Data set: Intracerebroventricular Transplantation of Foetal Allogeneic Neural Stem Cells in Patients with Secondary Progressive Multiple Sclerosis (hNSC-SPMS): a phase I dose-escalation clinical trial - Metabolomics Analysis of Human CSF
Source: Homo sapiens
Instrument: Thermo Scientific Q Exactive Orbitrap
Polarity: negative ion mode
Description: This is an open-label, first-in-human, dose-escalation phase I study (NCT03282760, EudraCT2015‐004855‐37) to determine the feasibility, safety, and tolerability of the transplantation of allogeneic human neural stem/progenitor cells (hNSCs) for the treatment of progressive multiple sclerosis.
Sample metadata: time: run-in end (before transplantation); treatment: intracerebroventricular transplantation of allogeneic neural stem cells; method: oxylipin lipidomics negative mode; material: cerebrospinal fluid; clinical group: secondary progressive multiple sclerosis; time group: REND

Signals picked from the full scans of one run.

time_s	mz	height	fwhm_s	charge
35	154.995	8.1e4	2	-
35	261.914	7.9e4	2	-
35	360.962	7.9e4	2	-
35	420.983	7.6e4	1	-
35	371.901	7.6e4	1	-
35	171.002	7.3e4	2	-
35	228.089	3.6e4	2	-
36	428.962	3.0e5	2	-
36	632.925	2.8e5	2	-
36	564.938	2.8e5	2	-
36	496.950	2.6e5	2	-
36	397.889	2.6e5	2	-
36	462.878	1.7e5	1	-
36	748.871	1.6e5	2	-
36	666.841	1.4e5	1	-
36	501.863	1.3e5	1	-
36	598.853	1.3e5	1	-
36	569.850	1.3e5	2	-
36	147.067	1.2e5	24	-
36	530.866	1.1e5	1	-
36	396.891	1.1e5	2	-
36	196.971	9.7e4	1	-
36	637.838	8.9e4	1	-
36	458.878	7.0e4	2	-
36	287.971	6.9e4	2	-
36	439.888	6.5e4	1	-
36	342.873	5.8e4	1	-
36	390.903	5.6e4	1	-
36	601.851	5.4e4	1	-
36	465.877	5.0e4	1	-
36	464.879	4.7e4	1	-
36	222.049	4.1e4	1	-
36	468.897	2.9e5	1	-
36	582.880	2.4e5	2	-
36	254.917	1.9e5	2	-
36	581.141	1.6e5	37	-
36	768.900	1.6e5	1	-
36	329.902	1.4e5	2	-
36	322.904	1.2e5	1	-
36	734.829	8.9e4	1	-
36	224.032	6.9e4	5	-
36	662.842	5.8e4	1	-
36	600.854	4.8e4	1	-
36	514.893	2.4e5	2	-
36	378.918	2.3e5	2	-
36	242.943	1.9e5	3	-
36	446.906	1.9e5	2	-
36	310.931	1.4e5	2	-
36	173.104	9.3e4	4	-
37	342.883	3.2e5	2	-
37	344.880	3.1e5	2	-
37	734.685	2.1e5	2	-
37	664.700	2.1e5	2	-
37	678.722	2.0e5	2	-
37	232.897	2.5e5	3	-
37	240.969	2.0e5	1	-
38	264.927	2.5e5	3	-
38	266.864	2.5e5	6	-
38	288.936	1.6e5	3	-
38	361.011	1.4e5	1	-
38	234.859	3.0e5	4	-
38	602.703	2.6e5	2	-
38	206.908	2.5e5	6	-
38	342.913	2.5e5	2	-
38	332.855	2.5e5	3	-
38	292.853	2.0e5	3	-
38	718.621	1.9e5	2	-
38	244.888	1.7e5	1	-
38	292.818	1.7e5	3	-
38	774.583	1.7e5	2	-
38	294.815	1.5e5	2	-
38	408.904	1.3e5	1	-
38	488.736	1.2e5	2	-
38	358.843	3.2e5	3	-
38	476.757	3.1e5	3	-
38	704.599	3.0e5	3	-
38	334.852	2.9e5	3	-
38	260.963	2.8e5	5	-
38	388.846	2.7e5	7	-
38	660.662	2.7e5	2	-
38	716.624	2.6e5	2	-
38	644.642	2.5e5	3	-
38	714.627	2.4e5	2	-
38	282.958	2.4e5	2	-
38	408.770	2.4e5	5	-
38	654.672	2.3e5	2	-
38	594.672	2.3e5	2	-
38	236.856	2.2e5	13	-
38	564.719	2.2e5	6	-
38	400.872	2.2e5	3	-
38	274.926	2.1e5	3	-
38	726.649	2.1e5	8	-
38	516.789	2.0e5	2	-
38	214.970	1.9e5	2	-
38	270.980	1.9e5	2	-
38	398.875	1.9e5	2	-
38	208.905	1.9e5	5	-
38	764.554	1.9e5	2	-
38	604.654	1.9e5	2	-
38	217.937	1.9e5	2	-
38	322.826	1.8e5	4	-
38	544.745	1.8e5	2	-
38	663.571	1.7e5	2	-
38	766.551	1.6e5	2	-
38	386.925	1.6e5	2	-
38	176.900	1.6e5	2	-
38	606.652	1.6e5	2	-
38	622.678	1.5e5	3	-
38	776.580	1.4e5	2	-
38	458.831	1.3e5	2	-
38	584.777	1.3e5	1	-
38	752.531	1.2e5	2	-
38	268.861	1.2e5	2	-
38	304.833	1.0e5	2	-
38	692.662	1.0e5	2	-
39	213.049	2.9e5	2	-
39	642.601	2.7e5	6	-
39	164.926	2.7e5	3	-
39	596.622	2.7e5	6	-
39	506.760	2.7e5	7	-
39	324.823	2.5e5	6	-
39	594.625	2.3e5	6	-
39	468.726	2.1e5	4	-
39	350.811	1.7e5	2	-
39	624.675	1.7e5	6	-
39	257.075	1.7e5	2	-
39	652.629	1.6e5	2	-
39	574.748	1.6e5	2	-
39	164.908	1.5e5	3	-
39	605.613	1.4e5	2	-
39	586.640	1.4e5	3	-
39	388.922	1.1e5	2	-
39	526.684	3.1e5	3	-
39	264.867	2.6e5	5	-
39	634.614	2.5e5	6	-
39	120.954	2.5e5	5	-
39	700.559	2.4e5	3	-
39	754.526	2.1e5	6	-
39	756.522	2.1e5	4	-
39	536.666	1.8e5	5	-
39	566.716	1.8e5	7	-
39	662.573	1.7e5	2	-
39	480.705	1.6e5	4	-
39	598.621	1.4e5	3	-
39	672.604	2.2e5	6	-
39	478.707	1.9e5	6	-
39	644.553	1.9e5	4	-
39	600.597	1.8e5	2	-
39	633.594	1.6e5	2	-
39	538.663	1.6e5	4	-
39	249.013	1.5e5	3	-
39	742.500	1.4e5	3	-
39	646.552	1.4e5	2	-
39	270.091	1.3e5	2	-
39	326.820	1.2e5	3	-
40	629.577	3.0e5	5	-
40	314.794	2.9e5	5	-
40	658.556	2.8e5	4	1
40	748.490	2.5e5	6	-
40	160.998	2.5e5	7	-
40	252.901	2.4e5	5	-
40	400.738	2.3e5	4	-
40	316.791	2.3e5	5	-
40	657.559	2.2e5	3	-
40	254.898	2.1e5	5	-
40	646.131	1.9e5	7	-
40	423.074	1.7e5	6	-
40	279.833	1.4e5	7	-
40	588.591	3.1e5	5	-
40	594.585	2.8e5	5	-
40	292.807	2.5e5	6	-
40	622.566	2.3e5	4	-
40	599.599	2.2e5	4	-
40	655.539	2.1e5	4	-
40	711.502	1.8e5	2	-
40	651.546	1.7e5	4	-
40	590.589	1.4e5	4	-
40	625.561	3.0e5	4	-
40	492.814	2.6e5	5	-
40	464.642	2.6e5	4	-
40	112.922	2.4e5	5	-
40	244.809	1.6e5	3	-
40	636.566	1.1e5	3	-
41	294.804	3.3e5	6	-
41	472.673	2.7e5	4	-
41	194.972	2.7e5	6	-
41	638.518	2.6e5	4	-
41	246.806	2.6e5	4	-
41	744.450	2.1e5	4	-
41	614.722	2.1e5	5	-
41	108.901	2.1e5	4	-
41	741.481	2.0e5	4	-
41	306.762	1.9e5	4	-
41	797.418	1.8e5	5	-
41	587.574	1.8e5	5	-
41	460.694	1.7e5	3	-
41	662.528	1.5e5	2	-
41	352.762	1.4e5	4	-
41	582.600	1.4e5	4	-
41	412.718	1.3e5	4	-
41	767.439	3.2e5	4	1
41	652.544	3.1e5	4	-
41	254.838	2.8e5	5	-
41	656.515	2.5e5	4	-
41	304.765	2.3e5	3	-
41	634.569	2.3e5	4	-
41	763.447	2.2e5	4	-
41	681.524	2.1e5	3	1
41	692.527	2.0e5	4	-
41	742.451	1.9e5	5	-
41	185.981	1.9e5	4	-
41	706.484	1.9e5	4	-
41	404.686	1.8e5	3	-
41	398.695	1.8e5	3	-
41	410.721	1.7e5	4	-
41	712.499	1.7e5	3	-
41	752.437	1.5e5	4	-
41	392.706	1.5e5	3	-
41	260.951	1.3e5	3	-
41	624.563	3.1e5	4	-
41	456.654	3.0e5	4	-
41	595.583	2.9e5	4	-
41	654.541	2.9e5	4	-
41	684.495	2.9e5	4	-
41	624.584	2.6e5	6	-
41	530.632	2.5e5	4	-
41	670.685	2.4e5	8	-
41	705.489	2.2e5	4	-
41	672.515	2.2e5	5	-
41	340.736	2.2e5	4	-
41	510.622	2.1e5	4	-
41	596.582	2.0e5	4	-
41	593.586	1.9e5	4	-
41	262.976	1.8e5	7	-
41	599.555	1.8e5	4	-
41	655.516	1.8e5	3	-
41	771.458	1.7e5	2	-
41	625.539	1.6e5	3	-
41	730.563	1.6e5	6	-
41	642.556	1.5e5	3	-
41	524.598	1.4e5	2	-
41	645.533	1.4e5	4	-
41	770.459	1.3e5	3	-
41	276.789	1.3e5	1	-
41	524.640	1.3e5	4	-
41	750.441	1.1e5	3	-
41	522.601	3.2e5	4	-
41	657.514	3.0e5	4	1
41	707.485	2.8e5	4	-
41	764.444	2.8e5	4	-
41	256.835	2.7e5	6	-
41	574.109	2.6e5	6	-
41	275.054	2.6e5	7	-
41	514.613	2.2e5	4	-
41	518.652	2.2e5	6	-
41	708.482	2.2e5	4	-
41	674.599	2.0e5	6	-
41	346.728	1.8e5	3	-
41	630.532	1.7e5	3	-
41	466.682	1.7e5	3	-
41	698.474	1.7e5	2	-
41	296.801	1.7e5	5	-
41	626.560	1.6e5	3	-
41	754.434	1.6e5	3	-
41	593.565	1.6e5	4	-
41	730.640	1.5e5	5	-
41	244.869	1.5e5	2	-
42	344.731	3.1e5	4	-
42	623.565	2.9e5	5	-
42	144.954	2.7e5	4	-
42	646.529	2.7e5	4	-
42	632.529	2.7e5	4	-
42	582.556	2.7e5	4	-
42	156.894	2.6e5	5	-
42	248.803	2.1e5	4	-
42	248.978	1.9e5	4	-
42	258.832	1.7e5	5	-
42	264.781	1.7e5	3	-
42	312.797	1.6e5	4	-
42	598.556	1.6e5	4	-
42	596.559	1.4e5	3	-
42	148.863	1.3e5	3	-
42	194.985	3.3e5	5	-
42	765.444	3.2e5	4	-
42	651.523	3.2e5	4	1
42	588.571	3.1e5	4	-
42	696.477	2.8e5	4	-
42	628.536	2.5e5	4	-
42	690.486	2.4e5	4	-
42	647.129	2.3e5	5	-
42	616.643	2.2e5	6	-
42	186.941	2.2e5	4	-
42	436.776	2.2e5	4	-
42	686.492	1.9e5	3	-
42	226.816	1.6e5	5	-
42	688.489	1.6e5	2	-
42	382.100	1.5e5	3	-
42	739.457	1.3e5	2	-
42	228.993	3.2e5	7	-
42	795.422	3.2e5	4	-
42	440.770	3.2e5	4	-
42	592.566	3.2e5	4	-
42	279.039	2.5e5	8	-
42	627.535	2.5e5	4	-
42	222.999	2.5e5	6	-
42	195.050	2.5e5	11	-
42	237.002	2.4e5	4	-
42	219.045	2.3e5	7	-
42	448.802	2.3e5	7	-
42	162.977	2.2e5	5	-
42	672.681	2.2e5	6	-
42	187.037	2.2e5	6	-
42	508.758	1.9e5	6	-
42	494.735	1.9e5	4	-
42	561.590	1.8e5	4	-
42	732.559	1.7e5	5	-
42	326.850	1.7e5	3	-
42	774.429	1.7e5	2	-
42	575.106	1.6e5	5	-
42	410.856	1.5e5	4	-
42	208.953	1.4e5	3	-
42	709.481	1.4e5	2	-
42	115.002	1.3e5	2	-
42	224.979	1.3e5	3	-
42	163.024	1.3e5	5	-
42	208.985	1.3e5	2	-
43	243.062	3.0e5	7	-
43	111.007	2.9e5	8	-
43	612.649	2.3e5	6	-
43	247.044	2.1e5	2	-
43	257.075	1.8e5	3	-
43	728.643	1.8e5	8	-
43	124.050	1.6e5	4	-
43	171.067	1.4e5	3	-
43	392.841	1.4e5	2	-
43	120.055	2.4e5	4	-
43	380.890	2.1e5	8	-
43	115.039	2.0e5	5	-
43	105.018	1.9e5	4	-
43	219.033	1.9e5	5	-
43	241.012	1.8e5	7	-
43	151.025	1.8e5	7	-
43	215.362	1.7e5	5	-
43	136.050	1.4e5	4	-
43	132.055	1.3e5	4	-
43	209.066	2.4e5	5	-
43	412.808	2.1e5	3	-
43	150.066	2.0e5	6	-
43	540.751	1.8e5	2	-
43	148.051	1.8e5	3	-
43	149.044	1.7e5	4	-
43	272.991	1.7e5	8	-
43	586.683	1.7e5	2	-
43	180.059	1.5e5	4	-
43	656.668	1.5e5	1	-
43	482.792	1.5e5	2	-
43	416.802	1.4e5	2	-
43	340.916	1.3e5	2	-
43	534.716	1.3e5	2	-
43	600.707	1.2e5	2	-
43	538.754	1.2e5	2	-
43	176.900	1.1e5	7	-
43	608.733	1.1e5	2	-
43	118.050	9.8e4	4	-
44	197.022	2.5e5	7	-
44	238.931	1.9e5	2	-
44	131.033	1.8e5	6	-
44	151.060	1.6e5	2	-
44	292.818	1.5e5	8	-
44	598.710	1.5e5	2	-
44	791.465	1.2e5	4	-
44	213.049	1.1e5	2	-
44	274.989	1.1e5	5	-
44	629.532	8.1e4	2	-
45	154.061	2.5e5	12	-
45	207.050	1.1e5	5	-
45	750.442	6.4e4	3	-
45	625.539	6.0e4	1	-
45	166.833	1.1e5	5	-
45	294.815	1.1e5	8	-
45	248.803	9.7e4	4	-
45	199.019	7.3e4	4	-
45	350.776	7.2e4	5	-
45	125.034	6.4e4	5	-
45	304.765	1.1e5	5	-
45	201.034	1.1e5	4	-
45	208.985	9.6e4	1	-
45	244.809	7.2e4	4	-
46	170.832	2.9e5	3	-
46	168.835	1.9e5	3	-
46	172.829	1.5e5	3	-
46	352.773	1.0e5	5	-
46	267.944	9.6e4	3	-
46	622.740	6.3e4	2	-
46	788.598	6.1e4	2	-
46	243.009	5.7e4	3	-
46	339.898	2.7e5	3	-
46	257.819	2.7e5	2	-
46	255.822	2.7e5	2	-
46	341.895	2.5e5	2	-
